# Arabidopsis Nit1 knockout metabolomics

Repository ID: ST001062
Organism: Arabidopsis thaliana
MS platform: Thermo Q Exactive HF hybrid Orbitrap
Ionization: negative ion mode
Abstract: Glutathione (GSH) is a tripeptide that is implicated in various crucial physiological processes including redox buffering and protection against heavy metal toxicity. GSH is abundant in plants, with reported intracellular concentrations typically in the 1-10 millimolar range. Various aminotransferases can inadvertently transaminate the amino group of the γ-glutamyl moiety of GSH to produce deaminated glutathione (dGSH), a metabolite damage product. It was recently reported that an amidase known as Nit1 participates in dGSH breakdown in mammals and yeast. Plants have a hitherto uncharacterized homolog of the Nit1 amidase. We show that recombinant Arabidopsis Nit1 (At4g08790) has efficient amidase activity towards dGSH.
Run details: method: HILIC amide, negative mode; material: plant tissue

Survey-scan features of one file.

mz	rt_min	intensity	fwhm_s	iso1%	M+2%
359.099	4.67	2.6e5	5	-	-
135.029	4.67	2.3e5	3	-	-
330.047	4.67	2.6e5	6	-	-
373.022	4.67	2.3e5	5	-	-
228.931	4.67	2.0e5	2	-	-
91.002	4.68	2.0e6	6	-	-
198.007	4.69	7.1e5	5	-	-
155.034	4.69	6.7e5	5	-	-
245.007	4.69	6.7e5	8	-	-
254.028	4.69	4.7e5	14	-	-
304.068	4.69	4.5e5	6	-	-
226.937	4.69	4.2e5	5	-	-
143.005	4.69	3.4e5	2	-	-
88.039	4.69	2.9e5	8	-	-
390.037	4.69	2.2e5	4	-	-
347.143	4.69	2.0e5	3	-	-
259.119	4.69	2.0e5	3	-	-
161.008	4.69	2.0e5	5	-	-
173.047	4.70	2.7e5	4	-	-
129.012	4.70	2.2e5	6	-	-
130.050	4.70	1.3e6	5	13	-
115.069	4.70	1.2e6	2	-	-
347.099	4.72	4.6e5	4	16	-
521.203	4.72	4.5e5	4	34	-
330.083	4.72	3.9e5	4	-	-
227.055	4.72	3.1e5	5	-	-
115.069	4.73	1.5e6	2	-	-
301.093	4.73	4.0e5	4	-	-
133.013	4.73	3.6e5	9	-	-
101.023	4.73	1.6e6	4	-	-
119.034	4.73	5.4e5	2	-	-
220.061	4.73	4.3e5	7	-	-
399.094	4.74	1.9e6	3	19	-
248.023	4.74	2.2e5	2	-	-
243.062	4.76	1.4e6	5	12	-
231.010	4.76	6.3e5	4	-	-
222.077	4.76	2.7e5	6	-	-
119.030	4.76	2.3e5	5	-	-
233.007	4.76	2.1e5	4	-	-
214.880	4.76	5.6e5	5	-	-
